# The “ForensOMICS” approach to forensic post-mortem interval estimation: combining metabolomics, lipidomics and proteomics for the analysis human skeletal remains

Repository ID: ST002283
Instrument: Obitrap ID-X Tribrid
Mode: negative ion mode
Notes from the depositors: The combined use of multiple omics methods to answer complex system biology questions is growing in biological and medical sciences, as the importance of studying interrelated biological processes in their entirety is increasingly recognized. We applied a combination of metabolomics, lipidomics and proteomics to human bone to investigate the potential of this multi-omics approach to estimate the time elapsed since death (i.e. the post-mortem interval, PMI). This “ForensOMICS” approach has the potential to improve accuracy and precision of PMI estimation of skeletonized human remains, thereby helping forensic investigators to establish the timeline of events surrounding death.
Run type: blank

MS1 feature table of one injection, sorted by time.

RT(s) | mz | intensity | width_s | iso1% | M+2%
224 | 882.190 | 2.9e4 | 4 | - | -
224 | 782.828 | 2.3e4 | 9 | - | -
224 | 947.176 | 2.1e4 | 6 | - | -
224 | 689.392 | 2.1e4 | 12 | - | -
224 | 608.320 | 2.2e4 | 5 | - | -
225 | 656.822 | 2.8e4 | 8 | - | -
225 | 948.177 | 2.0e4 | 3 | - | -
225 | 637.321 | 2.2e4 | 7 | - | -
225 | 956.190 | 3.8e4 | 5 | - | -
225 | 897.182 | 2.5e4 | 7 | - | -
225 | 1025.175 | 2.0e4 | 3 | - | -
226 | 957.188 | 4.1e4 | 4 | 55 | -
226 | 955.189 | 4.0e4 | 6 | - | -
226 | 1024.177 | 2.5e4 | 4 | - | -
226 | 773.376 | 2.2e4 | 33 | - | -
227 | 561.345 | 2.5e4 | 16 | - | -
227 | 721.410 | 2.3e4 | 21 | - | -
227 | 1023.177 | 2.7e4 | 6 | - | -
228 | 780.565 | 2.1e4 | 4 | - | -
228 | 543.854 | 2.1e4 | 2 | - | -
230 | 527.869 | 3.0e4 | 19 | - | -
230 | 452.310 | 2.0e4 | 17 | - | -
230 | 658.366 | 2.3e4 | 17 | - | -
232 | 726.755 | 2.2e4 | 2 | - | -
232 | 475.155 | 3.8e4 | 4 | - | -
232 | 423.325 | 2.2e4 | 4 | - | -
233 | 700.411 | 2.2e4 | 14 | - | -
233 | 856.771 | 2.5e4 | 14 | - | -
233 | 422.111 | 2.4e4 | 3 | - | -
233 | 586.820 | 2.1e4 | 5 | - | -
234 | 658.366 | 2.2e4 | 22 | - | -
234 | 790.476 | 2.0e4 | 3 | - | -
234 | 658.769 | 2.4e4 | 3 | - | -
234 | 822.610 | 2.0e4 | 11 | - | -
235 | 407.880 | 2.6e4 | 3 | - | -
235 | 589.899 | 2.2e4 | 20 | - | -
236 | 469.259 | 3.1e4 | 4 | 34 | -
237 | 831.561 | 2.2e4 | 7 | - | -
237 | 663.844 | 2.1e4 | 33 | - | -
237 | 751.408 | 2.1e4 | 15 | - | -
238 | 634.343 | 2.6e4 | 13 | - | -
238 | 452.860 | 2.3e4 | 2 | - | -
239 | 792.857 | 2.1e4 | 16 | - | -
239 | 586.324 | 2.5e4 | 6 | - | -
239 | 556.878 | 2.1e4 | 13 | - | -
239 | 648.852 | 2.3e4 | 19 | - | -
240 | 605.886 | 3.2e4 | 7 | - | -
241 | 925.217 | 2.2e4 | 2 | - | -
242 | 831.562 | 2.0e4 | 7 | - | -
242 | 605.334 | 2.1e4 | 15 | - | -
243 | 523.236 | 2.1e4 | 12 | - | -
243 | 388.160 | 2.1e4 | 19 | - | -
243 | 396.257 | 2.3e4 | 3 | - | -
244 | 561.345 | 2.6e4 | 5 | - | -
244 | 731.330 | 2.3e4 | 10 | - | -
244 | 377.243 | 2.5e4 | 6 | - | -
244 | 724.811 | 2.2e4 | 2 | - | -
244 | 476.157 | 2.2e4 | 29 | - | -
246 | 518.833 | 2.1e4 | 9 | - | -
247 | 751.407 | 2.5e4 | 9 | 64 | -
247 | 722.406 | 2.4e4 | 6 | - | -
247 | 774.484 | 2.7e4 | 4 | - | -
247 | 708.524 | 2.0e4 | 8 | - | -
248 | 673.873 | 2.0e4 | 3 | - | -
248 | 396.257 | 2.2e4 | 1 | - | -
249 | 644.380 | 2.2e4 | 15 | - | -
249 | 663.844 | 2.1e4 | 4 | - | -
250 | 792.857 | 2.2e4 | 10 | - | -
250 | 721.409 | 2.3e4 | 9 | - | -
253 | 759.521 | 2.1e4 | 3 | - | -
253 | 473.155 | 2.2e4 | 6 | - | -
253 | 610.826 | 2.1e4 | 16 | - | -
254 | 724.810 | 2.2e4 | 10 | - | -
254 | 658.768 | 2.4e4 | 9 | - | -
255 | 842.204 | 3.4e4 | 6 | - | -
255 | 387.095 | 3.3e4 | 5 | 39 | -
256 | 844.203 | 2.7e4 | 4 | 69 | -
256 | 918.172 | 2.9e4 | 5 | - | -
256 | 825.181 | 3.6e4 | 4 | - | -
256 | 917.171 | 2.4e4 | 5 | - | -
256 | 843.205 | 2.4e4 | 5 | - | -
258 | 708.524 | 2.4e4 | 13 | - | -
258 | 809.190 | 2.1e4 | 6 | - | -
259 | 736.782 | 2.3e4 | 19 | - | -
260 | 972.199 | 2.1e4 | 6 | - | -
261 | 970.199 | 2.9e4 | 4 | - | -
261 | 943.181 | 2.4e4 | 6 | 88 | -
262 | 1022.197 | 3.0e4 | 3 | - | -
262 | 971.201 | 2.5e4 | 6 | - | -
262 | 522.793 | 2.2e4 | 15 | - | -
262 | 1021.196 | 2.2e4 | 6 | - | -
262 | 607.324 | 2.0e4 | 11 | - | -
262 | 446.261 | 3.6e4 | 69 | - | -
262 | 773.376 | 2.7e4 | 3 | - | -
262 | 751.408 | 2.0e4 | 6 | - | -
262 | 945.179 | 2.9e4 | 4 | 51 | -
262 | 795.592 | 2.1e4 | 17 | - | -
262 | 377.243 | 2.2e4 | 6 | - | -
263 | 663.844 | 2.1e4 | 9 | - | -
263 | 586.820 | 2.3e4 | 3 | - | -
264 | 654.807 | 2.1e4 | 22 | - | -
265 | 570.337 | 2.7e4 | 8 | - | -
265 | 831.561 | 2.3e4 | 4 | - | -
265 | 799.426 | 2.1e4 | 3 | - | -
265 | 377.243 | 2.3e4 | 4 | - | -
266 | 710.362 | 2.3e4 | 2 | - | -
267 | 773.376 | 2.2e4 | 6 | - | -
268 | 354.029 | 2.8e4 | 3 | - | -
269 | 704.812 | 2.2e4 | 6 | - | -
269 | 396.257 | 2.0e4 | 7 | - | -
270 | 970.200 | 2.4e4 | 5 | - | -
272 | 953.210 | 4.0e4 | 5 | 80 | 79
272 | 753.545 | 2.3e4 | 3 | - | -
272 | 1030.208 | 3.5e4 | 5 | 79 | -
272 | 377.243 | 2.4e4 | 20 | - | -
273 | 520.848 | 2.6e4 | 23 | - | -
274 | 722.406 | 2.1e4 | 20 | - | -
274 | 370.075 | 2.8e4 | 6 | - | -
274 | 1097.196 | 2.5e4 | 3 | - | -
275 | 685.340 | 2.3e4 | 8 | - | -
275 | 556.878 | 2.1e4 | 8 | - | -
275 | 934.787 | 2.0e4 | 23 | - | -
275 | 746.799 | 2.2e4 | 3 | - | -
276 | 765.576 | 2.3e4 | 10 | - | -
276 | 583.213 | 2.3e4 | 11 | - | -
276 | 831.561 | 2.0e4 | 24 | - | -
276 | 807.623 | 2.2e4 | 13 | - | -
276 | 663.843 | 2.6e4 | 11 | - | -
276 | 367.085 | 2.1e4 | 8 | - | -
277 | 877.659 | 2.1e4 | 18 | 82 | -
278 | 774.485 | 2.1e4 | 16 | - | -
279 | 474.851 | 2.1e4 | 5 | - | -
280 | 799.426 | 2.2e4 | 3 | - | -
282 | 934.786 | 2.1e4 | 6 | - | -
283 | 844.413 | 2.1e4 | 16 | - | -
285 | 561.345 | 3.0e4 | 3 | - | -
286 | 396.257 | 2.2e4 | 10 | - | -
286 | 471.157 | 2.7e4 | 6 | - | -
287 | 877.660 | 2.2e4 | 18 | - | -
288 | 856.770 | 3.3e4 | 3 | - | -
289 | 693.537 | 2.4e4 | 1 | - | -
289 | 835.613 | 2.0e4 | 2 | - | -
291 | 736.782 | 2.2e4 | 9 | - | -
292 | 528.164 | 2.3e4 | 10 | - | -
292 | 765.576 | 2.5e4 | 18 | - | -
293 | 724.809 | 2.0e4 | 21 | - | -
294 | 438.287 | 3.8e4 | 21 | - | -
294 | 799.426 | 2.1e4 | 11 | - | -
294 | 447.254 | 3.2e4 | 2 | - | -
294 | 413.123 | 2.6e4 | 8 | - | -
294 | 637.322 | 2.2e4 | 12 | - | -
294 | 840.470 | 2.1e4 | 20 | - | -
295 | 698.870 | 2.2e4 | 23 | - | -
295 | 502.848 | 2.2e4 | 4 | - | -
295 | 475.867 | 2.0e4 | 13 | - | -
296 | 731.329 | 2.5e4 | 4 | 85 | -
296 | 730.327 | 2.4e4 | 2 | - | -
297 | 536.385 | 2.3e4 | 12 | - | -
297 | 831.561 | 2.1e4 | 9 | - | -
298 | 452.860 | 2.2e4 | 5 | - | -
298 | 586.820 | 2.1e4 | 8 | - | -
299 | 383.145 | 3.6e4 | 5 | - | -
299 | 422.111 | 2.1e4 | 6 | - | -
300 | 655.361 | 2.1e4 | 18 | - | -
300 | 604.869 | 2.4e4 | 5 | - | -
300 | 681.505 | 2.5e4 | 30 | - | -
300 | 553.329 | 2.2e4 | 3 | - | -
301 | 746.800 | 2.0e4 | 4 | - | -
302 | 637.321 | 2.6e4 | 6 | - | -
302 | 780.564 | 2.5e4 | 30 | - | -
302 | 700.410 | 2.4e4 | 14 | - | -
302 | 799.426 | 2.4e4 | 14 | - | -
302 | 759.522 | 2.2e4 | 16 | - | -
302 | 518.833 | 2.1e4 | 20 | - | -
303 | 570.835 | 2.2e4 | 20 | - | -
303 | 590.781 | 2.0e4 | 6 | - | -
303 | 377.243 | 2.2e4 | 8 | - | -
304 | 501.145 | 2.1e4 | 7 | - | -
305 | 831.561 | 2.9e4 | 2 | - | -
305 | 721.410 | 2.3e4 | 8 | - | -
307 | 753.545 | 2.1e4 | 26 | - | -
307 | 773.376 | 2.5e4 | 8 | - | -
307 | 877.659 | 2.5e4 | 10 | - | -
308 | 476.157 | 2.1e4 | 52 | - | -
309 | 844.413 | 2.3e4 | 4 | - | -
309 | 528.164 | 2.0e4 | 6 | - | -
310 | 722.406 | 2.1e4 | 6 | - | -
310 | 638.823 | 2.0e4 | 10 | - | -
310 | 764.452 | 2.1e4 | 5 | - | -
311 | 883.208 | 3.3e4 | 5 | - | -
311 | 450.845 | 2.3e4 | 3 | - | -
312 | 917.224 | 3.1e4 | 5 | - | -
312 | 586.820 | 2.4e4 | 8 | - | -
312 | 919.223 | 2.0e4 | 5 | - | -
313 | 918.222 | 2.9e4 | 5 | - | -
313 | 1004.182 | 2.1e4 | 4 | 70 | -
313 | 916.223 | 4.0e4 | 4 | - | -
313 | 595.856 | 3.0e4 | 3 | - | -
313 | 994.188 | 2.1e4 | 5 | - | -
313 | 790.475 | 2.0e4 | 3 | - | -
314 | 704.812 | 2.1e4 | 44 | - | -
315 | 643.375 | 2.2e4 | 8 | - | -
316 | 532.822 | 3.0e4 | 6 | - | -
316 | 475.867 | 2.5e4 | 4 | - | -
317 | 1044.218 | 2.4e4 | 4 | - | -
318 | 607.324 | 2.0e4 | 10 | - | -
319 | 1045.219 | 2.3e4 | 2 | - | -
319 | 1018.201 | 2.2e4 | 2 | - | -
319 | 553.329 | 2.1e4 | 9 | - | -
320 | 640.839 | 2.4e4 | 3 | - | -
320 | 663.843 | 2.2e4 | 4 | - | -
322 | 656.822 | 2.5e4 | 9 | - | -
322 | 436.308 | 2.1e4 | 7 | - | -
323 | 537.898 | 4.1e4 | 37 | - | -
323 | 579.161 | 2.1e4 | 30 | - | -
323 | 763.457 | 2.2e4 | 18 | - | -
324 | 835.612 | 2.1e4 | 5 | - | -
324 | 856.771 | 2.7e4 | 38 | - | -
324 | 366.873 | 2.1e4 | 2 | - | -
325 | 384.873 | 2.5e4 | 19 | - | -
325 | 1189.751 | 2.5e4 | 5 | 81 | -
325 | 790.475 | 2.4e4 | 6 | - | -
327 | 1237.772 | 2.3e4 | 4 | - | -
327 | 1227.742 | 2.9e4 | 5 | 90 | -
327 | 608.320 | 2.3e4 | 3 | - | -
328 | 610.826 | 2.2e4 | 1 | - | -
328 | 377.248 | 2.1e4 | 6 | - | -
328 | 1027.228 | 4.0e4 | 4 | 71 | -
329 | 1029.227 | 2.6e4 | 6 | 81 | -
329 | 716.839 | 2.3e4 | 5 | - | -
329 | 873.607 | 2.1e4 | 12 | - | -
330 | 1103.226 | 2.3e4 | 6 | 104 | 96
330 | 700.411 | 2.1e4 | 5 | - | -
331 | 479.372 | 3.6e4 | 4 | - | -
332 | 604.870 | 2.4e4 | 10 | - | -
332 | 835.612 | 2.2e4 | 7 | - | -
333 | 625.260 | 2.2e4 | 13 | - | -
333 | 583.213 | 2.7e4 | 25 | - | -
333 | 663.843 | 2.2e4 | 17 | - | -
333 | 489.324 | 2.1e4 | 21 | - | -
333 | 643.375 | 2.0e4 | 3 | - | -
334 | 586.325 | 2.2e4 | 3 | - | -
334 | 546.312 | 2.1e4 | 3 | - | -
334 | 799.425 | 3.0e4 | 3 | - | -
334 | 844.413 | 2.9e4 | 7 | - | -
337 | 708.525 | 2.3e4 | 5 | - | -
338 | 536.386 | 2.1e4 | 6 | - | -
338 | 434.860 | 2.0e4 | 3 | - | -
338 | 730.327 | 3.2e4 | 5 | - | -
339 | 391.894 | 3.3e4 | 4 | - | -
340 | 642.781 | 2.5e4 | 3 | - | -
341 | 436.876 | 2.2e4 | 1 | - | -
343 | 752.409 | 2.2e4 | 13 | - | -
343 | 724.810 | 2.2e4 | 2 | - | -
344 | 700.411 | 2.3e4 | 28 | - | -
345 | 755.543 | 2.1e4 | 15 | - | -
347 | 755.460 | 2.3e4 | 3 | - | -
347 | 396.257 | 2.2e4 | 2 | - | -
348 | 769.447 | 2.2e4 | 8 | - | -
349 | 377.248 | 2.3e4 | 3 | - | -
350 | 668.556 | 4.1e4 | 5 | 59 | -
351 | 731.830 | 2.0e4 | 7 | - | -
351 | 624.865 | 2.1e4 | 7 | - | -
351 | 841.473 | 2.0e4 | 3 | - | -
352 | 625.260 | 2.4e4 | 21 | - | -
352 | 673.873 | 2.8e4 | 8 | - | -
353 | 397.087 | 3.0e4 | 3 | - | -
353 | 792.796 | 2.4e4 | 3 | - | -
354 | 607.324 | 2.6e4 | 24 | - | -
354 | 643.441 | 3.3e4 | 5 | - | -
354 | 836.615 | 2.4e4 | 11 | - | -
354 | 572.341 | 2.0e4 | 7 | - | -
354 | 845.415 | 2.1e4 | 13 | - | -
356 | 446.261 | 4.1e4 | 4 | - | -
356 | 377.243 | 3.0e4 | 43 | - | -
356 | 718.362 | 2.2e4 | 2 | - | -
356 | 807.427 | 2.1e4 | 5 | - | -
356 | 473.254 | 2.0e4 | 19 | - | -
356 | 663.844 | 2.0e4 | 45 | - | -
357 | 630.884 | 2.7e4 | 10 | - | -
357 | 477.342 | 2.4e4 | 8 | - | -
357 | 919.706 | 2.3e4 | 11 | - | -
357 | 677.390 | 2.0e4 | 14 | - | -
358 | 754.548 | 2.3e4 | 23 | - | -
358 | 752.409 | 2.4e4 | 13 | - | -
358 | 832.563 | 2.2e4 | 6 | - | -
359 | 510.348 | 3.4e4 | 13 | - | -
359 | 452.311 | 3.0e4 | 3 | - | -
359 | 377.243 | 2.6e4 | 2 | - | -
359 | 731.330 | 2.5e4 | 8 | - | -
359 | 823.614 | 2.2e4 | 3 | 53 | -
359 | 1012.197 | 2.2e4 | 4 | 87 | -
359 | 754.415 | 2.1e4 | 3 | - | -
359 | 579.161 | 2.1e4 | 5 | - | -
359 | 501.145 | 2.1e4 | 8 | - | -
360 | 844.413 | 2.7e4 | 7 | - | -
360 | 874.610 | 2.4e4 | 4 | - | -
360 | 422.111 | 2.2e4 | 23 | - | -
360 | 654.808 | 2.1e4 | 2 | - | -
360 | 673.391 | 2.4e4 | 26 | - | -
360 | 769.447 | 2.2e4 | 10 | 67 | -
360 | 690.389 | 2.5e4 | 2 | - | -
360 | 728.386 | 2.5e4 | 11 | - | -
360 | 723.407 | 2.1e4 | 7 | - | -
360 | 655.361 | 2.5e4 | 9 | - | -
361 | 652.810 | 4.1e4 | 12 | - | -
361 | 797.398 | 2.2e4 | 8 | - | -
361 | 841.472 | 2.0e4 | 14 | - | -
362 | 698.410 | 2.1e4 | 24 | - | -
362 | 561.302 | 3.9e4 | 14 | - | -
362 | 708.524 | 2.8e4 | 37 | - | -
362 | 661.400 | 2.1e4 | 6 | - | -
363 | 421.279 | 3.5e4 | 2 | - | -
363 | 384.873 | 2.1e4 | 21 | - | -
364 | 698.871 | 2.1e4 | 13 | - | -
365 | 736.782 | 2.6e4 | 2 | - | -
365 | 700.411 | 2.6e4 | 7 | - | -
365 | 474.156 | 2.1e4 | 4 | - | -
366 | 377.243 | 2.7e4 | 5 | - | -
366 | 874.610 | 2.2e4 | 4 | - | -
366 | 600.809 | 2.2e4 | 14 | - | -
367 | 1023.215 | 2.7e4 | 4 | - | -
367 | 708.826 | 2.2e4 | 12 | - | -
369 | 964.207 | 2.3e4 | 3 | - | -
369 | 678.361 | 2.0e4 | 2 | - | -
369 | 724.810 | 2.6e4 | 7 | - | -
369 | 464.834 | 2.4e4 | 6 | - | -
369 | 958.226 | 2.5e4 | 4 | - | -
369 | 874.611 | 2.2e4 | 1 | - | -
370 | 1118.235 | 2.3e4 | 3 | - | -
370 | 687.429 | 2.1e4 | 4 | - | -
372 | 1057.240 | 2.3e4 | 5 | - | -
372 | 1093.217 | 2.4e4 | 5 | 73 | -
372 | 1056.241 | 2.0e4 | 4 | - | -
372 | 518.833 | 2.6e4 | 9 | - | -
372 | 388.160 | 2.2e4 | 10 | - | -
372 | 924.758 | 2.2e4 | 8 | - | -
373 | 1092.219 | 2.2e4 | 4 | - | -
373 | 731.830 | 2.0e4 | 5 | - | -
374 | 368.888 | 2.0e4 | 7 | - | -
374 | 612.388 | 2.0e4 | 9 | - | -
374 | 459.882 | 2.7e4 | 23 | - | -
374 | 797.398 | 2.1e4 | 7 | - | -
374 | 710.363 | 2.6e4 | 4 | - | -
375 | 625.260 | 2.1e4 | 16 | - | -
376 | 845.415 | 2.4e4 | 10 | - | -
376 | 823.614 | 2.1e4 | 10 | - | -
376 | 537.199 | 2.0e4 | 3 | - | -
376 | 354.029 | 2.0e4 | 8 | - | -
377 | 841.565 | 2.9e4 | 3 | - | -
377 | 832.564 | 2.1e4 | 6 | - | -
377 | 417.285 | 2.4e4 | 7 | - | -
378 | 377.243 | 3.3e4 | 12 | - | -
378 | 690.389 | 2.1e4 | 3 | - | -
378 | 716.839 | 2.3e4 | 11 | - | -
378 | 553.329 | 2.2e4 | 7 | - | -
378 | 471.157 | 2.1e4 | 3 | - | -
379 | 781.567 | 2.3e4 | 6 | - | -
379 | 422.111 | 2.4e4 | 22 | - | -
380 | 1101.246 | 3.5e4 | 3 | - | -
380 | 469.127 | 2.5e4 | 10 | - | -
380 | 874.611 | 2.1e4 | 10 | - | -
380 | 1177.244 | 2.1e4 | 2 | - | -
381 | 1103.246 | 2.9e4 | 5 | - | -
381 | 845.415 | 2.4e4 | 10 | - | -
381 | 1178.246 | 2.9e4 | 5 | 111 | -
381 | 447.254 | 2.2e4 | 16 | - | -
381 | 723.406 | 2.1e4 | 11 | - | -
382 | 654.808 | 2.2e4 | 5 | - | -
382 | 912.602 | 2.1e4 | 11 | - | -
382 | 382.858 | 2.0e4 | 26 | - | -
382 | 510.348 | 3.3e4 | 18 | - | -
382 | 1102.247 | 3.9e4 | 5 | - | -
383 | 678.813 | 2.1e4 | 4 | - | -
383 | 698.411 | 2.2e4 | 10 | - | -
383 | 678.361 | 2.5e4 | 11 | - | -
384 | 536.386 | 2.6e4 | 3 | - | -
384 | 924.757 | 2.0e4 | 4 | - | -
384 | 920.708 | 2.0e4 | 6 | - | -
385 | 836.615 | 3.3e4 | 3 | - | -
385 | 748.566 | 3.2e4 | 6 | - | -
385 | 520.848 | 2.7e4 | 4 | - | -
385 | 579.161 | 2.5e4 | 13 | - | -
385 | 766.577 | 2.2e4 | 4 | - | -
385 | 772.800 | 2.5e4 | 8 | - | -
385 | 452.860 | 2.5e4 | 10 | - | -
386 | 532.369 | 2.1e4 | 11 | - | -
386 | 571.334 | 2.0e4 | 7 | - | -
386 | 723.407 | 2.1e4 | 4 | - | -
387 | 823.614 | 2.2e4 | 16 | - | -
387 | 731.329 | 2.0e4 | 14 | - | -
388 | 651.368 | 2.8e4 | 3 | - | -
389 | 807.427 | 2.8e4 | 10 | - | -
389 | 697.408 | 4.1e4 | 13 | - | -
389 | 728.388 | 3.0e4 | 1 | - | -
389 | 494.150 | 2.9e4 | 4 | - | -
389 | 661.400 | 2.4e4 | 4 | - | -
389 | 886.459 | 2.4e4 | 24 | - | -
389 | 716.839 | 2.4e4 | 9 | - | -
389 | 685.340 | 3.5e4 | 5 | - | -
